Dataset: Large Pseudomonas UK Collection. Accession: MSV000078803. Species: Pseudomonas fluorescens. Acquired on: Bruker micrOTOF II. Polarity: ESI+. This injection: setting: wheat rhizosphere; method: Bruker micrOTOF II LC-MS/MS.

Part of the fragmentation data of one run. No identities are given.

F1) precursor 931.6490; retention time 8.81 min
Mz 221.0740 Int 3, Mz 231.0954 Int 3, Mz 245.0843 Int 4, Mz 259.0992 Int 10, Mz 277.1101 Int 9, Mz 287.0943 Int 12, Mz 288.1035 Int 3, Mz 295.1204 Int 3, Mz 305.1037 Int 31, Mz 323.1150 Int 37
Mz 324.1194 Int 5, Mz 759.5053 Int 5, Mz 760.5156 Int 5, Mz 820.5610 Int 3, Mz 871.6192 Int 7, Mz 872.6414 Int 7, Mz 873.6367 Int 4, Mz 928.6857 Int 4, Mz 929.6812 Int 8, Mz 930.0967 Int 3
Mz 931.6528 Int 100

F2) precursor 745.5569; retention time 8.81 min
Mz 409.1864 Int 6, Mz 521.3080 Int 15, Mz 522.3134 Int 4, Mz 523.3275 Int 3, Mz 633.4349 Int 22, Mz 634.4390 Int 5, Mz 635.4528 Int 7, Mz 743.5695 Int 7, Mz 745.5595 Int 100

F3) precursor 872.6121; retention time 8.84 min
Mz 869.5799 Int 6, Mz 870.6092 Int 13, Mz 871.0941 Int 7, Mz 872.6180 Int 100

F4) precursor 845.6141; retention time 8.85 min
Mz 207.1015 Int 1, Mz 217.0872 Int 1, Mz 233.0829 Int 1, Mz 235.0977 Int 1, Mz 251.0920 Int 1, Mz 261.0764 Int 2, Mz 279.0884 Int 11, Mz 280.0928 Int 2, Mz 297.1005 Int 4, Mz 317.1788 Int 1
Mz 391.2836 Int 1, Mz 449.2199 Int 2, Mz 509.2401 Int 1, Mz 561.3420 Int 5, Mz 562.3441 Int 2, Mz 604.4543 Int 1, Mz 618.3954 Int 1, Mz 621.3630 Int 2, Mz 622.3741 Int 1, Mz 673.4689 Int 9
Mz 674.4734 Int 4, Mz 675.4767 Int 1, Mz 730.5290 Int 2, Mz 731.5323 Int 1, Mz 733.4901 Int 6, Mz 734.5009 Int 3, Mz 735.5067 Int 1, Mz 785.5945 Int 6, Mz 786.5962 Int 5, Mz 787.6020 Int 1
Mz 841.6409 Int 1, Mz 842.6506 Int 9, Mz 843.6567 Int 6, Mz 845.6183 Int 100

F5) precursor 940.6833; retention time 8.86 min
Mz 282.1513 Int 3, Mz 284.1694 Int 2, Mz 302.1735 Int 6, Mz 310.1504 Int 2, Mz 328.1559 Int 3, Mz 330.1775 Int 1, Mz 346.1673 Int 1, Mz 374.1620 Int 11, Mz 375.1729 Int 3, Mz 392.1768 Int 2
Mz 400.2410 Int 2, Mz 501.3209 Int 2, Mz 544.2907 Int 2, Mz 656.4151 Int 4, Mz 657.4238 Int 2, Mz 768.5433 Int 10, Mz 769.5491 Int 4, Mz 770.5501 Int 2, Mz 828.5703 Int 5, Mz 829.5720 Int 3
Mz 830.5658 Int 2, Mz 880.6689 Int 13, Mz 881.6752 Int 8, Mz 882.6612 Int 2, Mz 937.6367 Int 2, Mz 940.6905 Int 100

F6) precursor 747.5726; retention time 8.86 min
Mz 411.2004 Int 2, Mz 505.3138 Int 1, Mz 521.3111 Int 3, Mz 522.3228 Int 1, Mz 523.3263 Int 8, Mz 524.3326 Int 2, Mz 525.3433 Int 2, Mz 633.4436 Int 4, Mz 634.4332 Int 2, Mz 635.4554 Int 22
Mz 636.4575 Int 9, Mz 637.4630 Int 2, Mz 709.3815 Int 5, Mz 744.5713 Int 2, Mz 745.5632 Int 17, Mz 747.5775 Int 100

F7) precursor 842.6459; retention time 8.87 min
Mz 207.1004 Int 14, Mz 217.0884 Int 3, Mz 233.0811 Int 9, Mz 235.0986 Int 10, Mz 251.0916 Int 9, Mz 252.0979 Int 3, Mz 261.0773 Int 10, Mz 279.0895 Int 63, Mz 280.0876 Int 6, Mz 297.0990 Int 31
Mz 305.1743 Int 3, Mz 317.1792 Int 5, Mz 449.2204 Int 10, Mz 506.2710 Int 5, Mz 509.2327 Int 3, Mz 543.3345 Int 5, Mz 561.3450 Int 33, Mz 562.3438 Int 5, Mz 604.4657 Int 3, Mz 616.3812 Int 6
Mz 618.3990 Int 13, Mz 619.3998 Int 4, Mz 621.3640 Int 14, Mz 622.3804 Int 4, Mz 673.4719 Int 69, Mz 674.4722 Int 18, Mz 728.5153 Int 7, Mz 729.5067 Int 4, Mz 730.5287 Int 23, Mz 731.5236 Int 9
Mz 733.4903 Int 35, Mz 734.5007 Int 8, Mz 785.5962 Int 69, Mz 786.5957 Int 17, Mz 840.6367 Int 21, Mz 842.6505 Int 100

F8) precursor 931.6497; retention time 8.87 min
Mz 245.0792 Int 7, Mz 259.0981 Int 26, Mz 287.0948 Int 24, Mz 295.1164 Int 6, Mz 305.1025 Int 25, Mz 306.1075 Int 7, Mz 323.1154 Int 44, Mz 324.1133 Int 11, Mz 524.3611 Int 10, Mz 820.5594 Int 7
Mz 871.6339 Int 8, Mz 872.6575 Int 11, Mz 928.6887 Int 8, Mz 929.6839 Int 7, Mz 930.1186 Int 8, Mz 931.6582 Int 100

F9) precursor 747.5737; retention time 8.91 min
Mz 409.1870 Int 2, Mz 411.2028 Int 2, Mz 521.3202 Int 7, Mz 522.3209 Int 3, Mz 523.3301 Int 5, Mz 524.3371 Int 3, Mz 633.4357 Int 11, Mz 634.4437 Int 3, Mz 635.4562 Int 16, Mz 636.4645 Int 7
Mz 709.3931 Int 11, Mz 744.5630 Int 2, Mz 745.5654 Int 31, Mz 747.5818 Int 100

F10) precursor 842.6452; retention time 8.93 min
Mz 207.1015 Int 9, Mz 233.0815 Int 10, Mz 235.0964 Int 7, Mz 251.0952 Int 15, Mz 261.0797 Int 13, Mz 279.0912 Int 82, Mz 280.0946 Int 7, Mz 297.1004 Int 38, Mz 305.1796 Int 6, Mz 317.1760 Int 4
Mz 417.2972 Int 4, Mz 449.2241 Int 13, Mz 543.3254 Int 4, Mz 561.3455 Int 46, Mz 562.3455 Int 5, Mz 616.3849 Int 4, Mz 618.4003 Int 8, Mz 621.3665 Int 11, Mz 673.4716 Int 100, Mz 674.4763 Int 15
Mz 728.5148 Int 4, Mz 730.5339 Int 10, Mz 731.5310 Int 5, Mz 733.4947 Int 28, Mz 734.4963 Int 8, Mz 785.5970 Int 80, Mz 786.5998 Int 19, Mz 787.6011 Int 3, Mz 840.6418 Int 27

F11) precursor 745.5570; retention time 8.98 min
Mz 391.1853 Int 14, Mz 409.1903 Int 25, Mz 459.3171 Int 17, Mz 521.3183 Int 51, Mz 522.3217 Int 15, Mz 523.3354 Int 43, Mz 633.4410 Int 100, Mz 634.4457 Int 24, Mz 635.4533 Int 56, Mz 636.4536 Int 14
Mz 743.5620 Int 16

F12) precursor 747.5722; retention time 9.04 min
Mz 409.1852 Int 5, Mz 411.2029 Int 4, Mz 521.3151 Int 9, Mz 522.3090 Int 5, Mz 523.3242 Int 7, Mz 524.3389 Int 3, Mz 633.4366 Int 17, Mz 634.4446 Int 4, Mz 635.4532 Int 21, Mz 636.4612 Int 6
Mz 709.3864 Int 8, Mz 744.1804 Int 3, Mz 744.5365 Int 3, Mz 744.8358 Int 2, Mz 745.5620 Int 47, Mz 747.5773 Int 100

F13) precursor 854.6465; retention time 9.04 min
Mz 518.2835 Int 4, Mz 612.3928 Int 4, Mz 630.4007 Int 12, Mz 631.4018 Int 3, Mz 742.5302 Int 26, Mz 743.5304 Int 12, Mz 744.5454 Int 4, Mz 747.5810 Int 4, Mz 748.5882 Int 2, Mz 851.5823 Int 2
Mz 852.5837 Int 3, Mz 854.6536 Int 100

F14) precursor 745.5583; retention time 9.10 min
Mz 297.0618 Int 3, Mz 409.1855 Int 5, Mz 410.1900 Int 2, Mz 459.3062 Int 2, Mz 503.2941 Int 3, Mz 521.3096 Int 19, Mz 522.3165 Int 7, Mz 523.3307 Int 3, Mz 633.4371 Int 25, Mz 634.4391 Int 12
Mz 635.4550 Int 5, Mz 636.4502 Int 2, Mz 743.5851 Int 2, Mz 745.5624 Int 100

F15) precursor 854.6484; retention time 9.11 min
Mz 500.2664 Int 2, Mz 518.2775 Int 6, Mz 612.3855 Int 4, Mz 613.3966 Int 2, Mz 630.4009 Int 12, Mz 631.4072 Int 4, Mz 632.4120 Int 3, Mz 742.5278 Int 22, Mz 743.5320 Int 10, Mz 744.5441 Int 2
Mz 851.5807 Int 3, Mz 854.6553 Int 100

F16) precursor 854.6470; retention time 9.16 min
Mz 500.2764 Int 1, Mz 518.2731 Int 3, Mz 519.2720 Int 2, Mz 612.3753 Int 3, Mz 630.3965 Int 10, Mz 631.3996 Int 4, Mz 632.4144 Int 1, Mz 742.5212 Int 21, Mz 743.5287 Int 10, Mz 744.5347 Int 3
Mz 849.6017 Int 1, Mz 851.5777 Int 2, Mz 854.6475 Int 100

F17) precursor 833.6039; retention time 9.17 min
Mz 765.4650 Int 5, Mz 833.6023 Int 100

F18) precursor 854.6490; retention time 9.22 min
Mz 406.1401 Int 10, Mz 500.2513 Int 7, Mz 518.2706 Int 22, Mz 519.2598 Int 5, Mz 612.3754 Int 8, Mz 613.3765 Int 8, Mz 630.3871 Int 52, Mz 631.3842 Int 27, Mz 742.5107 Int 100, Mz 743.5124 Int 47
Mz 744.5134 Int 18, Mz 851.5590 Int 10, Mz 852.5724 Int 5

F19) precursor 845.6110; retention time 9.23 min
Mz 205.0817 Int 7, Mz 233.0757 Int 9, Mz 235.0887 Int 8, Mz 251.0875 Int 29, Mz 261.0707 Int 9, Mz 279.0828 Int 100, Mz 280.0841 Int 11, Mz 297.0908 Int 28, Mz 298.0963 Int 6, Mz 408.1898 Int 7
Mz 409.2013 Int 10, Mz 492.3235 Int 10, Mz 493.3167 Int 10, Mz 520.3229 Int 9, Mz 521.3085 Int 13, Mz 561.3288 Int 22, Mz 604.4462 Int 39, Mz 605.4479 Int 12, Mz 621.3552 Int 8, Mz 622.3754 Int 16
Mz 673.4524 Int 24, Mz 674.4626 Int 12, Mz 733.4663 Int 20, Mz 734.5014 Int 44, Mz 735.5020 Int 18, Mz 785.5816 Int 20, Mz 786.5720 Int 9

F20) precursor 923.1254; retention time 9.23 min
Mz 742.5071 Int 33, Mz 854.6321 Int 100, Mz 855.6362 Int 58, Mz 921.5916 Int 40

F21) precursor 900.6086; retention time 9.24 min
Mz 833.5839 Int 70, Mz 834.5886 Int 70, Mz 896.5793 Int 73, Mz 897.5912 Int 100, Mz 898.2386 Int 56, Mz 898.5884 Int 66

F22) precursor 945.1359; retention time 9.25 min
Mz 940.6672 Int 51, Mz 941.6887 Int 100, Mz 942.6851 Int 86

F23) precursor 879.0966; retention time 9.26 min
Mz 876.8873 Int 49, Mz 877.5599 Int 100

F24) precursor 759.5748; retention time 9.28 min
Mz 405.1828 Int 1, Mz 423.1973 Int 3, Mz 424.1996 Int 1, Mz 517.3111 Int 1, Mz 535.3209 Int 10, Mz 536.3226 Int 4, Mz 537.3224 Int 1, Mz 647.4460 Int 22, Mz 648.4477 Int 8, Mz 649.4505 Int 1
Mz 759.5689 Int 100

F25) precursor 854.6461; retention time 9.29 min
Mz 388.1338 Int 1, Mz 500.2509 Int 3, Mz 518.2698 Int 4, Mz 612.3834 Int 4, Mz 630.3880 Int 9, Mz 631.3972 Int 3, Mz 632.4086 Int 1, Mz 742.5146 Int 23, Mz 743.5197 Int 12, Mz 744.5193 Int 4
Mz 851.5570 Int 2, Mz 852.5695 Int 1, Mz 852.8710 Int 1, Mz 854.6410 Int 100

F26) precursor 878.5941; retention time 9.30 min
Mz 877.5735 Int 7, Mz 878.5876 Int 100, Mz 879.0901 Int 84

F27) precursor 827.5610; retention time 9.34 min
Mz 535.3184 Int 9, Mz 647.4453 Int 14, Mz 648.4445 Int 6, Mz 759.5682 Int 100, Mz 760.5684 Int 43, Mz 761.5787 Int 11, Mz 825.5445 Int 6, Mz 827.5595 Int 5

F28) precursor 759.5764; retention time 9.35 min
Mz 405.1927 Int 1, Mz 423.2028 Int 2, Mz 424.2090 Int 1, Mz 517.3220 Int 2, Mz 535.3311 Int 10, Mz 536.3338 Int 3, Mz 647.4584 Int 19, Mz 648.4597 Int 7, Mz 649.4614 Int 1, Mz 759.5864 Int 100

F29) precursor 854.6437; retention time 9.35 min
Mz 630.4039 Int 38, Mz 631.4089 Int 25, Mz 742.5337 Int 100, Mz 743.5376 Int 87, Mz 851.5841 Int 29

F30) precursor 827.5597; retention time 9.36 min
Mz 535.3245 Int 5, Mz 647.4523 Int 14, Mz 648.4542 Int 9, Mz 759.5815 Int 100, Mz 760.5824 Int 40, Mz 761.5903 Int 20, Mz 823.8590 Int 4, Mz 825.5533 Int 5

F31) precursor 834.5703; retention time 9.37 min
Mz 832.8805 Int 100

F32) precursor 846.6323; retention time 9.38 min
Mz 265.9690 Int 31, Mz 279.0869 Int 42, Mz 474.3168 Int 27, Mz 493.3328 Int 31, Mz 521.3220 Int 51, Mz 604.4614 Int 95, Mz 605.4598 Int 40, Mz 622.4081 Int 30, Mz 734.5298 Int 100, Mz 735.5323 Int 46
Mz 759.5877 Int 29, Mz 785.6099 Int 25, Mz 842.5661 Int 27

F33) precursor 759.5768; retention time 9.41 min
Mz 405.1925 Int 1, Mz 423.2067 Int 3, Mz 517.3208 Int 1, Mz 535.3318 Int 9, Mz 536.3338 Int 3, Mz 647.4594 Int 16, Mz 648.4611 Int 7, Mz 649.4621 Int 2, Mz 759.5864 Int 100

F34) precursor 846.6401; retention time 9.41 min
Mz 409.1896 Int 4, Mz 492.3369 Int 4, Mz 520.3301 Int 4, Mz 521.3156 Int 4, Mz 604.4641 Int 16, Mz 605.4645 Int 4, Mz 622.3934 Int 6, Mz 734.5341 Int 11, Mz 735.5285 Int 7, Mz 759.5770 Int 5
Mz 785.6057 Int 4, Mz 813.0750 Int 4, Mz 846.6509 Int 100

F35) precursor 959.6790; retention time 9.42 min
Mz 735.4344 Int 4, Mz 759.5844 Int 11, Mz 760.5812 Int 4, Mz 847.5635 Int 15, Mz 848.5730 Int 7, Mz 959.6901 Int 100

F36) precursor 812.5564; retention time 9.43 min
Mz 809.5572 Int 7, Mz 812.5655 Int 100

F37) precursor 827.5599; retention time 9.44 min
Mz 405.1918 Int 3, Mz 535.3318 Int 4, Mz 647.4617 Int 15, Mz 648.4559 Int 9, Mz 759.5823 Int 100, Mz 760.5869 Int 45, Mz 761.5874 Int 10, Mz 790.5446 Int 5, Mz 824.5324 Int 4, Mz 825.5539 Int 7

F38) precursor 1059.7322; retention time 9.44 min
Mz 331.1216 Int 7, Mz 359.1158 Int 8, Mz 377.1283 Int 27, Mz 395.1324 Int 7, Mz 885.6406 Int 5, Mz 947.6078 Int 6, Mz 999.7345 Int 9, Mz 1000.7243 Int 6, Mz 1055.7406 Int 5, Mz 1056.7755 Int 30
Mz 1057.7816 Int 33, Mz 1059.7472 Int 100

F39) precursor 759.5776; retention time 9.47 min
Mz 405.1876 Int 1, Mz 423.2014 Int 3, Mz 517.3178 Int 2, Mz 535.3268 Int 9, Mz 536.3303 Int 4, Mz 647.4534 Int 20, Mz 648.4560 Int 8, Mz 649.4575 Int 2, Mz 759.5816 Int 100

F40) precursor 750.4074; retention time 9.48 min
Mz 693.3542 Int 11, Mz 694.3569 Int 4, Mz 695.3530 Int 4, Mz 709.3846 Int 100, Mz 710.3887 Int 49, Mz 711.3838 Int 54, Mz 712.3873 Int 14, Mz 747.5292 Int 3
